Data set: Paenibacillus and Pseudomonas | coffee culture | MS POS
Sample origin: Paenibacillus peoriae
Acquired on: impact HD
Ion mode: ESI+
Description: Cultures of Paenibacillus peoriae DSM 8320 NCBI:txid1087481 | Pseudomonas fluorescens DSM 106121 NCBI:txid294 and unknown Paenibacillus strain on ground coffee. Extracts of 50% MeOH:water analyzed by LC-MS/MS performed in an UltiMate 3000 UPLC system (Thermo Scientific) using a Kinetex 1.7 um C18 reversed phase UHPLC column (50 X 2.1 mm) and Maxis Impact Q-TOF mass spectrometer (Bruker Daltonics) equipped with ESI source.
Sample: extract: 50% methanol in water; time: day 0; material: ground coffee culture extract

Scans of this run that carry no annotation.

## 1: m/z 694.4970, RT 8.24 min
strong (>30%): 495.2600 551.3253 552.3295 607.3901 608.3931 663.4532 664.4581
medium (5-30%): 439.1965 496.2628 609.3959

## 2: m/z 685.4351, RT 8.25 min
strong (>30%): 685.4351

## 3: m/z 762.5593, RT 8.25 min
strong (>30%): 100.0671
medium (5-30%): 98.0512 101.0713 685.4348
weak (<5%): 686.4376

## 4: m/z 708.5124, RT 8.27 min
strong (>30%): 495.2589 551.3246 552.3292 607.3899 608.3931 663.4523 664.4566
medium (5-30%): 496.2626 609.3942 665.4589

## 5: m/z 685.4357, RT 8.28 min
strong (>30%): 685.4357

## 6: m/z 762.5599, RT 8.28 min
strong (>30%): 100.0672
medium (5-30%): 98.0511 101.0710 685.4342
weak (<5%): 686.4432

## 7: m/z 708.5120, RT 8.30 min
strong (>30%): 495.2603 551.3254 552.3278 607.3881 608.3907 663.4528 664.4540
medium (5-30%): 439.1965 496.2629 609.3983

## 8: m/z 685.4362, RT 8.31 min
strong (>30%): 685.4362

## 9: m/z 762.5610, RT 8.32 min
strong (>30%): 98.0512 100.0674
medium (5-30%): 101.0712 685.4367

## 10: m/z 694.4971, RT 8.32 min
strong (>30%): 495.2595 551.3249 552.3291 607.3905 608.3938 663.4545 664.4566
medium (5-30%): 439.1946 496.2634 665.4593

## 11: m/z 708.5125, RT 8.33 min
strong (>30%): 495.2599 551.3253 552.3291 607.3887 608.3924 663.4549 664.4582
medium (5-30%): 439.1928 496.2632 609.3981

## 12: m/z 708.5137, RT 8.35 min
strong (>30%): 495.2618 551.3254 552.3305 607.3907 608.3924 663.4540 664.4575
medium (5-30%): 439.1920 496.2628 665.4646

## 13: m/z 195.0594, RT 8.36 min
strong (>30%): 138.0289
medium (5-30%): 108.9965 110.0298 123.0028 195.0607
weak (<5%): 139.0356 150.0578

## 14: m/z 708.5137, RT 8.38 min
strong (>30%): 495.2607 551.3255 552.3297 607.3902 608.3923 663.4539
medium (5-30%): 439.1969 496.2633 664.4586 665.4605

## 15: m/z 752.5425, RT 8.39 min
strong (>30%): 90.0446 685.4362
medium (5-30%): 86.0484 88.0651 91.0491 96.0000 607.3904 663.4568 686.4373
weak (<5%): 551.3283

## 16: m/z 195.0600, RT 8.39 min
strong (>30%): 138.0293
medium (5-30%): 108.9967 110.0289 123.0042 195.0590
weak (<5%): 83.0118 111.0138 139.0313

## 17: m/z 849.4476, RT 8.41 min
strong (>30%): 685.4385 686.4412
medium (5-30%): 687.4453
weak (<5%): 104.9488 186.9672

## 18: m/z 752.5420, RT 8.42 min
strong (>30%): 86.0487 90.0445 685.4371
medium (5-30%): 88.0648 91.0492 95.9997 551.3258 607.3916 686.4494
weak (<5%): 663.4522

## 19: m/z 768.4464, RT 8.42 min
strong (>30%): 685.4374 686.4415
medium (5-30%): 110.0177 687.4441
weak (<5%): 100.0674

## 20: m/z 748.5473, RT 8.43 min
strong (>30%): 86.0487 90.0448
medium (5-30%): 87.0520 88.0648 663.4528 685.4385 686.4384
weak (<5%): 83.0128 551.3237 687.4520

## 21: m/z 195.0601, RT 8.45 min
strong (>30%): 138.0297 195.0602
medium (5-30%): 68.9932 110.0284 123.0045

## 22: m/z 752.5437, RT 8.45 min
strong (>30%): 86.0493 90.0444
medium (5-30%): 72.0297 87.0521 88.0652 91.0482 94.0202 95.9989 685.4365 686.4423

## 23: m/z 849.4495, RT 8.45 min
strong (>30%): 685.4389 686.4421
medium (5-30%): 687.4452
weak (<5%): 186.9666

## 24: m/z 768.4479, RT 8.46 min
strong (>30%): 685.4380 686.4413
medium (5-30%): 110.0174 687.4463
weak (<5%): 100.0675

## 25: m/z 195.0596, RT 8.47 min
strong (>30%): 138.0288 195.0602
medium (5-30%): 83.0111 110.0285 123.0030 139.0312

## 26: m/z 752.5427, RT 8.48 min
strong (>30%): 86.0495 90.0449
medium (5-30%): 72.0286 87.0527 88.0647 94.0185 95.9993 495.2649 685.4376 686.4420

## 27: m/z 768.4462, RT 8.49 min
strong (>30%): 685.4377 686.4421
medium (5-30%): 110.0182 687.4430
weak (<5%): 100.0673

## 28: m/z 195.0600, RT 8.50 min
strong (>30%): 138.0294
medium (5-30%): 83.0114 110.0291 123.0034 139.0327 195.0587
weak (<5%): 107.0294 111.0149

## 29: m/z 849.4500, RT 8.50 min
strong (>30%): 685.4386 686.4429
medium (5-30%): 687.4444
weak (<5%): 186.9664

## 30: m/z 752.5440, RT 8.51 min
strong (>30%): 90.0448 685.4443
medium (5-30%): 86.0494 88.0651 94.0193 95.9987 156.9545 607.3906 615.4934 686.4402

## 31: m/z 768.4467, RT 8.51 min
strong (>30%): 685.4390 686.4421
medium (5-30%): 110.0179 687.4445
weak (<5%): 100.0680

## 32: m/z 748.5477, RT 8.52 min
strong (>30%): 86.0489 90.0449
medium (5-30%): 83.0118 87.0522 88.0641 156.9579 551.3292 685.4362 686.4427
weak (<5%): 559.5201

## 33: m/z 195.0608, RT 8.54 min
strong (>30%): 138.0295 195.0602
medium (5-30%): 107.0297 110.0289 123.0041
weak (<5%): 83.0123

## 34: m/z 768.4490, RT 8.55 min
strong (>30%): 685.4409 686.4449
medium (5-30%): 110.0184 687.4444

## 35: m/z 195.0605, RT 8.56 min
strong (>30%): 138.0305
medium (5-30%): 83.0118 108.9967 110.0287 123.0029 195.0612
weak (<5%): 139.0310

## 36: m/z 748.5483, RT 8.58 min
strong (>30%): 86.0496 88.0656 90.0447
medium (5-30%): 72.0290 84.0311 156.9539 495.2609 607.3967 685.4453 704.4507

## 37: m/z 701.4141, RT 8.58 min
strong (>30%): 616.5037 701.4160
medium (5-30%): 156.9561 325.1920 497.2617 615.5034 617.5035 698.6481 699.4614 699.6259

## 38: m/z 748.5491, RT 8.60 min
strong (>30%): 86.0489 90.0451
medium (5-30%): 83.0106 87.0540 88.0650 156.9546 160.9858 685.4423 686.4397 704.4316

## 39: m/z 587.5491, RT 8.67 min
strong (>30%): 587.5495
medium (5-30%): 585.5320
weak (<5%): 162.9655 175.0007 284.2690 318.9101 325.1508 579.9214 585.2629 585.4643

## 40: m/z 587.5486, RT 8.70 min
strong (>30%): 587.5481
medium (5-30%): 585.5345
weak (<5%): 123.0012 156.9553 219.0055 318.9005 331.9141 547.9019 565.9197 580.9203

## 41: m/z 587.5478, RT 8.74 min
strong (>30%): 587.5503
medium (5-30%): 585.5337
weak (<5%): 175.0032 331.9091 399.0521 543.3286 565.9088 579.9266 585.3047 585.4304

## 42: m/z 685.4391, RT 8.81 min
strong (>30%): 685.4395

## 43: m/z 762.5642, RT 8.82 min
strong (>30%): 100.0680
medium (5-30%): 98.0518 101.0714 685.4395

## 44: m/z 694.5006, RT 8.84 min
strong (>30%): 495.2624 551.3272 552.3304 607.3911 608.3955 663.4568 664.4633
medium (5-30%): 439.1975 496.2660 609.3939

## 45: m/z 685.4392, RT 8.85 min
strong (>30%): 685.4391

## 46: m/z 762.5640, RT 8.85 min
strong (>30%): 100.0680
medium (5-30%): 98.0520 101.0707 685.4376

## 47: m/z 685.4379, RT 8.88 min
strong (>30%): 685.4374

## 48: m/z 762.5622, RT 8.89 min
strong (>30%): 100.0675
medium (5-30%): 98.0518 101.0697 685.4363

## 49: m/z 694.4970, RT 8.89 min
strong (>30%): 495.2603 551.3235 552.3305 607.3901 608.3957 663.4533
medium (5-30%): 496.2627 553.3309 664.4477 665.4620

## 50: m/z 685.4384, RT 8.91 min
strong (>30%): 685.4384

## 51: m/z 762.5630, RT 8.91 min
strong (>30%): 100.0676
medium (5-30%): 98.0514 101.0719 685.4387 686.4401

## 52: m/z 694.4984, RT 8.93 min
strong (>30%): 495.2592 551.3237 552.3347 607.3920 608.3945 663.4596 664.4595
medium (5-30%): 134.9661 496.2647 615.5012

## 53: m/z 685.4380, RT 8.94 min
strong (>30%): 685.4375

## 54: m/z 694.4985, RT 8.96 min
strong (>30%): 495.2622 551.3252 552.3303 607.3901 608.3938 663.4559 664.4630
medium (5-30%): 439.1925 496.2643 665.4642

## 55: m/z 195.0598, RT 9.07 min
strong (>30%): 138.0292 195.0600
medium (5-30%): 110.0288 123.0017
weak (<5%): 83.0144 139.0367

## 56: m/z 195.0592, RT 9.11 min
strong (>30%): 138.0292 195.0599
medium (5-30%): 110.0275 123.0033 139.0341
weak (<5%): 95.0029 107.0295 111.0336 134.0591 136.0721

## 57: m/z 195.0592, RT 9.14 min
strong (>30%): 138.0286
medium (5-30%): 83.0100 107.0314 108.9978 110.0285 123.0043 139.0298 195.0584

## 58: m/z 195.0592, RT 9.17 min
strong (>30%): 138.0293
medium (5-30%): 108.9972 110.0287 123.0025 139.0325 195.0596

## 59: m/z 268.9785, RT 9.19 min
strong (>30%): 104.9485
medium (5-30%): 107.9261 184.8606 186.9667

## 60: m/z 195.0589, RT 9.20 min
strong (>30%): 138.0287 195.0596
medium (5-30%): 83.0117 110.0286 123.0022 139.0326
weak (<5%): 108.9968
